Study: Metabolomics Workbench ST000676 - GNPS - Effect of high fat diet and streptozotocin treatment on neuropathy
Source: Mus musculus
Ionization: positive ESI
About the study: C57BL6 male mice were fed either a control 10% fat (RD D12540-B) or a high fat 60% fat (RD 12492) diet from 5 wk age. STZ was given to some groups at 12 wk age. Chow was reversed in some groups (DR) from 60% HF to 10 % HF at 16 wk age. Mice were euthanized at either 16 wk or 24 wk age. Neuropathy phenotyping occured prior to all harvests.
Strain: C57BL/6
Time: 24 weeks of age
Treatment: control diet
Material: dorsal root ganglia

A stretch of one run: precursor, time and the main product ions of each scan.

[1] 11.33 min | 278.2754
93.0340  1
98.9763  14
121.0283  4
149.0229  100
158.0118  32
159.0163  1
205.0867  18
218.0349  3
218.0705  4
236.1914  1
243.1241  2

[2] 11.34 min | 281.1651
93.0357  1
121.0277  3
122.0331  4
123.0327  4
149.0230  59
150.0264  82
151.0282  100
205.0858  4
206.0888  7
207.0916  17
281.1643  24

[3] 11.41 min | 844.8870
184.0722  63
547.4697  4
573.4884  7
659.5942  100
664.6644  5
682.6656  14
690.6537  5
786.8433  39
809.8580  5
826.8960  6
827.8483  9

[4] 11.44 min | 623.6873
282.3173  2
300.3271  100
301.3298  81
338.3787  2
339.3803  2

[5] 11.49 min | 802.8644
184.0731  4
264.2658  1
266.2801  2
284.2948  2
340.3580  3
356.3545  1
413.2638  1
603.5803  1
604.5991  5
604.6294  1
621.6067  1
622.6107  58
640.6216  81
661.6214  1
687.6295  11
756.8320  3
784.6562  15
785.8058  1
802.8657  100

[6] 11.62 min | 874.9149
184.0728  1
352.2867  1
575.5055  6
576.6044  1
577.5138  2
577.6114  2
601.5201  2
603.5344  2
689.6439  100
815.8807  1
816.8809  7
874.9179  29

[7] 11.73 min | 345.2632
88.1122  7
98.9855  7
104.9916  12
134.0887  5
155.0305  16
180.9760  5
181.0150  10
225.0146  8
226.9937  24
229.1018  12
239.0284  5
241.0713  7
262.9803  65
277.2140  5
284.9207  5
285.0537  8
285.1675  100
295.2245  7
303.1716  8
304.1443  12
309.2299  11
327.2500  10
327.2737  11
328.0182  7
328.0834  65
328.1525  7
328.2041  20
345.2626  35

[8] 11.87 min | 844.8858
184.0724  20
659.5969  30
798.8775  100
826.8815  8

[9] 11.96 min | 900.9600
184.0731  2
601.5193  6
603.5353  3
715.6589  2
842.9059  100
900.9620  62

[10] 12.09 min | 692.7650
272.2956  1
282.3147  4
286.3105  2
300.3253  6
301.1406  8
302.1443  6
310.3452  1
312.3630  1
328.3565  38
338.3818  1
356.3881  1
370.4034  6
412.4521  3
413.2659  18
414.2696  27
454.4984  6
496.5454  1
538.5901  3
577.5184  25
604.6799  1
675.4922  1
692.7631  100

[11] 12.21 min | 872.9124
184.0729  25
573.4850  2
575.4993  2
601.5190  4
687.6302  37
826.9084  100
854.9083  6

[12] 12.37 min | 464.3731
74.0976  100
88.1138  13
102.1332  3
207.0381  4
302.1430  11
316.0232  9
377.2360  10
405.0852  10
429.0811  3
431.0918  21
446.2910  5
447.1217  8
447.2278  13

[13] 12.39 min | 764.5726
102.1278  5
184.0712  1
253.2626  1
340.2832  1
579.5367  43
623.5005  4
663.4394  1
663.4929  1
728.4491  1
762.1328  1
764.5633  100

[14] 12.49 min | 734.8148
184.0733  8
272.2904  1
282.3157  3
286.3095  2
300.3267  5
310.3471  1
312.3639  1
328.3582  25
356.3909  1
370.4044  3
412.4502  3
454.4974  2
496.5446  2
538.5926  1
580.6427  1
604.6702  1
646.7231  1
732.4619  1
734.8104  100
